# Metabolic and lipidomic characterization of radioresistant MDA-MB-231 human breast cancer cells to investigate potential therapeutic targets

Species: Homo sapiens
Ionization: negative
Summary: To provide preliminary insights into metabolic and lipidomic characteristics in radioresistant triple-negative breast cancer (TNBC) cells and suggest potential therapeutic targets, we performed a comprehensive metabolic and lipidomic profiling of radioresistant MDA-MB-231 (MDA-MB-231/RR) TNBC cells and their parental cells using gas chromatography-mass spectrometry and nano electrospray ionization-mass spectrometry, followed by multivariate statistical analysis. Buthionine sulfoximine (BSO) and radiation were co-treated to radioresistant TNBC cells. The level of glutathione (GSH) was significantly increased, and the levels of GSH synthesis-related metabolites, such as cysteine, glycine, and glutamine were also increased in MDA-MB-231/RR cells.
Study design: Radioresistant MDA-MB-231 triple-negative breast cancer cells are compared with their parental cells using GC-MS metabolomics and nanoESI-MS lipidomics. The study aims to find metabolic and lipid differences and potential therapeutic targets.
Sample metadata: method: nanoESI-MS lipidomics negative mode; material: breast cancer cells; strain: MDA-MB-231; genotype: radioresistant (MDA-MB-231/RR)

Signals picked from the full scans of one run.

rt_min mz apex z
1.40 608.9 8.1e3 -
1.40 584.8 1.7e4 -
1.41 535.0 1.0e4 -
1.41 747.6 8.3e3 -
1.41 788.4 1.4e4 -
1.41 566.3 1.0e4 -
1.41 537.0 1.3e4 -
1.41 786.2 1.6e4 -
1.41 587.1 8.9e3 -
1.42 788.6 1.2e4 1
1.42 561.4 7.3e3 -
1.42 582.8 8.2e3 -
1.43 608.8 8.1e3 -
1.43 585.2 1.3e4 -
1.43 747.6 8.4e3 -
1.44 535.1 1.1e4 1
1.44 610.1 7.5e3 -
1.44 610.2 7.4e3 -
1.45 562.4 8.7e3 -
1.45 807.7 9.0e3 -
1.45 787.7 7.8e3 -
1.45 565.3 1.2e4 -
1.45 582.8 8.5e3 -
1.45 564.0 1.2e4 -
1.45 787.6 8.7e3 -
1.46 594.1 1.2e4 -
1.46 562.4 9.0e3 -
1.46 563.1 1.7e4 -
1.46 561.0 7.8e3 -
1.47 566.2 7.3e3 -
1.47 759.9 9.2e3 -
1.47 559.1 7.1e3 -
1.47 610.6 8.4e3 -
1.47 616.1 7.1e3 -
1.48 583.2 7.4e3 -
1.48 786.2 1.7e4 1
1.48 808.2 8.1e3 -
1.48 789.0 8.8e3 -
1.48 585.1 1.7e4 -
1.48 536.2 7.2e3 -
1.49 565.0 1.4e4 -
1.49 594.2 1.2e4 -
1.49 558.9 7.9e3 -
1.49 615.9 7.6e3 -
1.49 608.4 7.8e3 -
1.50 537.1 1.4e4 1
1.50 747.8 7.0e3 -
1.50 789.4 7.0e3 -
1.50 586.6 1.1e4 -
1.50 787.6 8.9e3 -
1.51 566.1 8.5e3 -
1.51 565.1 1.3e4 -
1.51 885.6 1.1e4 1
1.51 760.4 9.2e3 -
1.52 563.8 1.0e4 -
1.52 786.8 9.3e3 -
1.52 584.8 1.8e4 -
1.52 786.2 1.6e4 -
1.52 587.2 7.7e3 -
1.52 607.0 7.1e3 -
1.52 565.1 1.2e4 -
1.52 562.2 1.1e4 -
1.52 807.3 7.8e3 -
1.53 608.7 8.3e3 -
1.53 748.6 7.2e3 -
1.53 582.7 8.9e3 -
1.53 561.4 8.4e3 -
1.53 885.6 1.2e4 -
1.53 562.0 7.5e3 -
1.53 535.3 9.0e3 -
1.54 559.0 7.4e3 -
1.54 608.2 7.7e3 -
1.54 718.6 7.4e3 -
1.54 584.4 1.5e4 -
1.54 788.4 1.5e4 1
1.54 558.9 7.4e3 -
1.55 594.6 8.5e3 1
1.55 585.1 1.6e4 1
1.55 563.3 1.8e4 -
1.55 566.1 8.6e3 -
1.55 887.6 7.5e3 -
1.56 786.6 1.3e4 -
1.56 886.6 7.6e3 -
1.57 610.7 7.0e3 -
1.57 561.1 8.3e3 -
1.57 788.5 1.4e4 -
1.57 584.3 1.4e4 -
1.57 760.8 7.4e3 -
1.57 563.0 2.1e4 -
1.57 594.2 1.2e4 -
1.58 608.6 8.8e3 -
1.58 808.5 7.4e3 -
1.58 594.2 1.2e4 1
1.58 747.6 8.5e3 -
1.58 786.0 1.6e4 1
1.58 535.0 1.1e4 -
1.58 587.1 1.1e4 -
1.59 610.8 7.1e3 -
1.60 785.4 7.1e3 -
1.60 536.7 1.0e4 -
1.60 562.5 9.6e3 -
1.60 787.3 8.5e3 -
1.60 760.5 8.0e3 -
1.61 585.3 1.5e4 -
1.61 583.7 7.4e3 -
1.61 608.6 8.1e3 -
1.61 582.7 7.6e3 -
1.61 616.2 7.5e3 -
1.61 594.3 1.0e4 -
1.61 537.3 1.1e4 1
1.61 747.6 8.1e3 1
1.61 559.1 7.9e3 -
1.62 562.7 1.5e4 -
1.62 564.9 1.3e4 -
1.63 585.1 1.6e4 -
1.63 760.2 1.0e4 -
1.63 537.3 1.2e4 1
1.63 608.7 8.3e3 -
1.64 563.2 1.7e4 -
1.64 565.3 1.2e4 -
1.64 616.1 7.4e3 -
1.64 885.6 1.2e4 -
1.64 788.5 1.4e4 -
1.64 563.7 9.2e3 -
1.64 578.2 7.0e3 1
1.64 596.2 7.0e3 -
1.65 585.1 1.6e4 1
1.65 582.9 7.2e3 -
1.65 789.6 8.0e3 -
1.66 807.9 7.9e3 -
1.66 559.2 7.5e3 -
1.66 536.1 7.3e3 -
1.66 788.1 1.1e4 -
1.66 536.8 9.4e3 -
1.66 562.4 1.1e4 -
1.66 535.1 1.1e4 -
1.67 807.7 8.9e3 -
1.67 787.5 8.4e3 -
1.67 583.0 7.9e3 -
1.67 537.0 1.5e4 1
1.67 563.0 1.9e4 -
1.67 786.4 1.3e4 -
1.67 787.0 1.1e4 -
1.68 785.4 1.0e4 -
1.68 787.9 9.0e3 -
1.68 561.0 8.0e3 -
1.68 610.6 7.4e3 -
1.68 885.6 1.1e4 1
1.69 584.3 1.2e4 -
1.69 536.3 7.6e3 -
1.69 535.3 9.6e3 -
1.69 583.7 7.6e3 -
1.70 584.6 1.6e4 -
1.70 565.2 1.5e4 -
1.70 537.1 1.6e4 -
1.71 563.0 2.1e4 -
1.72 563.2 2.2e4 -
1.72 584.6 1.9e4 -
1.72 608.9 8.8e3 -
1.73 594.3 1.2e4 -
1.73 885.6 1.2e4 -
1.73 535.3 1.0e4 -
1.73 747.6 9.0e3 -
1.73 786.2 1.5e4 -
1.73 786.5 1.2e4 -
1.73 760.3 9.1e3 -
1.73 788.6 1.3e4 1
1.73 564.4 1.1e4 -
1.73 887.6 7.0e3 -
1.74 566.2 8.3e3 -
1.74 586.9 1.2e4 -
1.75 787.9 1.2e4 -
1.76 787.0 1.0e4 -
1.76 562.2 8.4e3 -
1.76 559.0 7.8e3 -
1.76 594.2 1.2e4 1
1.76 537.0 1.2e4 -
1.76 536.0 7.5e3 -
1.76 606.9 7.4e3 -
1.76 583.0 8.3e3 -
1.77 584.6 1.7e4 -
1.77 562.3 1.1e4 -
1.77 747.6 7.4e3 -
1.77 785.1 7.1e3 -
1.77 807.4 8.9e3 1
1.78 584.9 1.8e4 -
1.78 785.9 1.5e4 -
1.78 586.6 9.4e3 -
1.78 561.0 8.6e3 -
1.79 610.2 8.0e3 -
1.79 537.1 1.4e4 -
1.79 584.0 8.0e3 -
1.79 748.6 7.1e3 -
1.79 610.8 8.0e3 -
1.79 807.9 9.1e3 1
1.80 564.9 1.4e4 -
1.80 594.2 1.0e4 -
1.80 535.1 1.3e4 -
1.80 759.8 8.5e3 -
1.81 788.2 1.4e4 -
1.81 585.9 1.1e4 -
1.81 585.7 9.2e3 -
1.81 534.7 8.7e3 -
1.81 587.2 1.1e4 -
1.81 563.8 1.0e4 -
1.82 586.7 1.1e4 -
1.82 789.5 7.4e3 -
1.82 747.6 7.4e3 -
1.83 760.2 9.5e3 -
1.83 566.1 8.0e3 -
1.83 807.5 7.4e3 -
1.84 563.9 1.2e4 -
1.84 535.3 8.7e3 -
1.85 808.0 9.7e3 -
1.85 609.2 8.7e3 -
1.85 563.0 2.1e4 -
1.85 583.0 7.8e3 -
1.85 748.6 7.0e3 -
1.85 885.6 1.1e4 -
1.85 535.1 9.7e3 -
1.85 537.3 1.1e4 -
1.86 788.5 1.4e4 1
1.86 760.3 9.0e3 -
1.86 583.1 8.6e3 -
1.86 760.8 7.4e3 -
1.86 584.4 1.2e4 -
1.86 787.2 9.6e3 -
1.86 561.1 9.5e3 -
1.86 566.0 8.0e3 -
1.87 534.9 9.0e3 -
1.87 760.3 9.1e3 1
1.87 583.8 8.3e3 -
1.88 587.1 1.2e4 -
1.88 887.6 7.2e3 -
1.88 562.5 1.7e4 -
1.88 786.7 1.0e4 -
1.88 616.1 7.6e3 -
1.88 564.5 1.1e4 -
1.88 787.5 8.9e3 -
1.88 594.5 8.8e3 -
1.88 565.1 1.3e4 -
1.89 593.8 7.2e3 -
1.89 788.2 1.3e4 -
1.89 885.6 1.3e4 -
1.89 808.3 8.7e3 -
1.89 586.4 7.2e3 -
1.90 566.1 8.9e3 -
1.91 787.2 8.9e3 -
1.92 594.3 1.1e4 -
1.92 536.5 8.3e3 -
1.92 564.5 1.0e4 -
1.92 563.8 9.8e3 -
1.92 747.6 7.8e3 1
1.92 609.3 8.1e3 -
1.92 610.7 7.2e3 -
1.93 536.8 1.3e4 -
1.93 808.0 7.7e3 -
1.94 584.2 1.0e4 -
1.94 608.6 8.0e3 -
1.95 563.7 8.7e3 -
